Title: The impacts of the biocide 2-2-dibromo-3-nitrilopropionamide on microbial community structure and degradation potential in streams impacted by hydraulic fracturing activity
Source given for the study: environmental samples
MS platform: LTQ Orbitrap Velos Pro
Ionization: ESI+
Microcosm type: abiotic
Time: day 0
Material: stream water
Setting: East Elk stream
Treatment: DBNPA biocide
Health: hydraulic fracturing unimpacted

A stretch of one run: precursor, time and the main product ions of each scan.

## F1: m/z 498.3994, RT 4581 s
mass, RA
337.2113, 256
354.2390, 169
355.2222, 173
411.2548, 150
454.3435, 126
481.0529, 148
481.3005, 421
481.3382, 999
482.2845, 110
482.3434, 140

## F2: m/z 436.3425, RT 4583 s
mass, RA
209.1657, 249
210.1497, 194
210.1691, 72
226.1923, 530
227.1957, 171
336.2294, 999
337.2329, 594
417.3239, 351
418.3274, 266
436.3381, 242

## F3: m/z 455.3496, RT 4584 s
mass, RA
209.1658, 213
210.1691, 193
226.1922, 61
227.1957, 61
336.2295, 71
337.2329, 188
418.3276, 60
436.3382, 999
437.3410, 270
455.3515, 498

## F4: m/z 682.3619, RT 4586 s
mass, RA
436.3381, 66
437.3412, 73
581.2449, 51
637.3079, 999
663.5098, 708
664.5124, 130

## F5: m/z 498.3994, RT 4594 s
mass, RA
344.8762, 297
390.0597, 380
427.2811, 182
431.1715, 222
438.4309, 556
453.1177, 293
453.3434, 999
480.3518, 179
481.0505, 161
481.3387, 699

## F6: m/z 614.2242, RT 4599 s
mass, RA
233.0950, 185
235.0920, 290
243.0375, 185
327.0952, 340
337.2134, 281
369.2399, 210
554.4806, 225
581.3938, 233
595.4093, 999
596.4120, 466

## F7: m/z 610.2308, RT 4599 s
mass, RA
185.0139, 207
233.0950, 999
241.0404, 481
243.0372, 234
269.0717, 463
271.0683, 221
311.0829, 226
325.0981, 915
326.1013, 209
327.0952, 473

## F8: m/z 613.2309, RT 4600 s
mass, RA
233.0950, 317
235.0922, 182
243.0373, 199
271.0687, 193
325.0982, 156
327.0949, 425
337.2137, 195
369.2400, 175
581.3938, 216
595.4092, 999

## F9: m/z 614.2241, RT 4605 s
mass, RA
281.1164, 52
389.8700, 53
411.0723, 50
454.3488, 57
554.4803, 395
559.7181, 52
578.3993, 55
582.3964, 206
596.4115, 999
597.4143, 63

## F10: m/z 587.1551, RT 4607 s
mass, RA
387.1550, 96
515.2023, 131
551.1794, 999
587.1558, 476

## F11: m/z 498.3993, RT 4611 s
mass, RA
337.2133, 38
350.8917, 148
354.2400, 48
390.0573, 50
391.0612, 47
431.1692, 999
432.1723, 183
481.3019, 84
481.3377, 204
482.2857, 36

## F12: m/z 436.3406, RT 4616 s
mass, RA
209.1651, 217
210.1491, 164
226.1916, 508
227.1950, 104
335.2447, 48
336.2283, 999
337.2318, 368
417.3226, 361
418.3261, 175
436.3365, 215

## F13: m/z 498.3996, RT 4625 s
mass, RA
285.0185, 42
301.2120, 65
350.8923, 66
390.0587, 152
431.1696, 999
438.4304, 33
453.0696, 62
453.3432, 233
480.1164, 54
481.3407, 113

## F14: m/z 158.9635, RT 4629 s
mass, RA
84.0741, 32
90.9766, 999
112.0804, 31
114.0400, 264
114.9826, 32
115.1228, 101
132.0504, 80

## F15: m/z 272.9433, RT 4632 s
mass, RA
90.9766, 103
204.9570, 999
220.9346, 77
229.0958, 348
255.1704, 74

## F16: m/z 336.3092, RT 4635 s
mass, RA
209.1647, 692
210.1488, 90
220.9343, 101
228.1592, 161
267.9283, 77
268.8774, 60
290.8937, 51
291.2528, 999
317.7993, 44

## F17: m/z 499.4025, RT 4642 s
mass, RA
226.9513, 141
301.2114, 41
350.8926, 61
362.9261, 761
430.8498, 52
430.9138, 872
431.1690, 999
431.2019, 31
432.1729, 43
481.3380, 81

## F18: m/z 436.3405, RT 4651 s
mass, RA
209.1649, 226
210.1489, 168
210.1682, 57
226.1914, 481
227.1949, 123
336.2281, 999
337.2315, 455
417.3224, 331
418.3257, 179
436.3359, 170

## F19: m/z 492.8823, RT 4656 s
mass, RA
288.9222, 149
356.9100, 197
424.8974, 999

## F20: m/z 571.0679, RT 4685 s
mass, RA
226.9514, 41
367.1082, 498
435.0959, 172
503.0830, 999

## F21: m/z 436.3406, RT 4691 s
mass, RA
209.1649, 218
210.1489, 164
226.1914, 497
227.1948, 115
335.2441, 51
336.2280, 999
337.2315, 398
417.3223, 356
418.3257, 192
436.3358, 165

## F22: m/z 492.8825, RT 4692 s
mass, RA
288.9218, 196
356.9095, 205
424.8969, 999

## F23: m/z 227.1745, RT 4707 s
mass, RA
90.9766, 271
158.9641, 999
209.1650, 171

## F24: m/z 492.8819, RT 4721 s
mass, RA
288.9222, 234
356.9100, 221
424.8974, 999

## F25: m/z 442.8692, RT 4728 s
mass, RA
158.9642, 34
226.9516, 258
260.8895, 62
288.9222, 167
306.8949, 999
374.8824, 211

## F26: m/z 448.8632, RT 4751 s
mass, RA
158.9642, 132
226.9516, 999
312.8885, 187
380.8479, 431

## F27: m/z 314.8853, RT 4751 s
mass, RA
90.9766, 113
158.9641, 999
246.8978, 726
270.8955, 619
297.2174, 65

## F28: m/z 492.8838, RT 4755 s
mass, RA
288.9223, 159
356.9101, 202
424.8976, 999

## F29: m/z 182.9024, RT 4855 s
mass, RA
50.9305, 50
94.0213, 52
103.0933, 50
105.0335, 999
109.9498, 48
137.9639, 218
138.9720, 205
143.0958, 57
163.9224, 66
165.9321, 201

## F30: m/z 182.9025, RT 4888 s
mass, RA
92.9105, 65
100.1120, 139
105.0335, 999
137.9642, 319
138.0915, 103
138.9721, 295
155.9749, 127
158.9770, 64
165.9314, 70
175.0786, 62

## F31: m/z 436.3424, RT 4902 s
mass, RA
209.1648, 193
210.1488, 127
210.1683, 148
211.1524, 64
226.1913, 425
227.1949, 286
336.2281, 645
337.2317, 999
417.3221, 101
418.3257, 440

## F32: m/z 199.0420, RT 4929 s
mass, RA
59.9747, 37
83.0949, 31
119.9952, 40
120.0228, 37
153.9841, 999
155.0335, 399
169.9301, 337
171.1577, 95
171.9955, 40
180.1390, 54

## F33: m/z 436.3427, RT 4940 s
mass, RA
209.1648, 180
210.1489, 118
210.1683, 111
211.1525, 92
226.1914, 335
227.1949, 276
336.2282, 489
337.2317, 999
417.3224, 84
418.3260, 438

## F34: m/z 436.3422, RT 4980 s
mass, RA
209.1649, 196
210.1488, 116
210.1682, 122
211.1523, 79
226.1914, 370
227.1949, 274
336.2281, 530
337.2316, 999
417.3217, 91
418.3258, 398

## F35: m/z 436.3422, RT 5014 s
mass, RA
209.1649, 175
210.1490, 123
210.1687, 130
226.1915, 399
227.1947, 259
322.9165, 83
336.2282, 505
337.2315, 999
391.2838, 138
418.3259, 365

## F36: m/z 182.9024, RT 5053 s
mass, RA
78.9835, 65
83.9300, 53
89.9374, 63
105.0334, 999
122.8659, 65
137.9640, 268
138.9720, 192
165.9322, 73
167.1196, 56
178.0615, 66

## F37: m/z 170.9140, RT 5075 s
mass, RA
50.9463, 61
64.0597, 62
69.0291, 63
107.1074, 74
120.0237, 111
138.0144, 76
152.9040, 138
153.0177, 82
168.0826, 66
170.9142, 999

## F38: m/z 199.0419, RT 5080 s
mass, RA
153.9843, 999
155.0335, 365
169.9301, 212

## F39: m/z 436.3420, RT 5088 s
mass, RA
209.1650, 94
210.1494, 101
226.1912, 350
227.1951, 250
251.0442, 75
336.2284, 405
337.2316, 999
337.9735, 83
391.2841, 392
418.3258, 365

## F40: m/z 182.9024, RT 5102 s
mass, RA
56.0408, 61
80.8834, 52
96.9228, 59
97.1310, 61
98.8825, 69
105.0335, 999
135.1478, 75
137.9641, 422
138.9721, 282
155.9759, 76

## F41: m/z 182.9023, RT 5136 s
mass, RA
70.9493, 56
105.0335, 999
111.0668, 68
115.8437, 57
117.1482, 57
134.0877, 62
137.1121, 57
137.9642, 243
138.9722, 138
167.9336, 55

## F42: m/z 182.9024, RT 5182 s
mass, RA
53.9181, 60
90.9918, 64
98.9084, 59
105.0335, 999
113.9710, 59
120.0237, 80
137.9643, 270
138.9722, 213

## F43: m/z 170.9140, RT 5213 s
mass, RA
58.9976, 64
74.0868, 67
93.0339, 66
100.0755, 68
119.9961, 73
120.0238, 142
135.0534, 65
152.8737, 65
152.9036, 116
170.9141, 999

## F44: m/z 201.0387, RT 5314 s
mass, RA
108.0443, 98
155.9811, 999
157.0322, 444

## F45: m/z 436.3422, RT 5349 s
mass, RA
209.1649, 98
226.1917, 183
227.1952, 117
324.9124, 85
336.2279, 263
337.2313, 347
337.9707, 101
391.2843, 999
393.0307, 114
418.3243, 234

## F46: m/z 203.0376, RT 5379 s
mass, RA
55.9054, 48
79.9072, 53
120.0238, 136
121.9713, 52
156.1291, 53
157.9799, 999
159.1672, 52
159.8187, 55
177.8331, 61
189.2050, 50
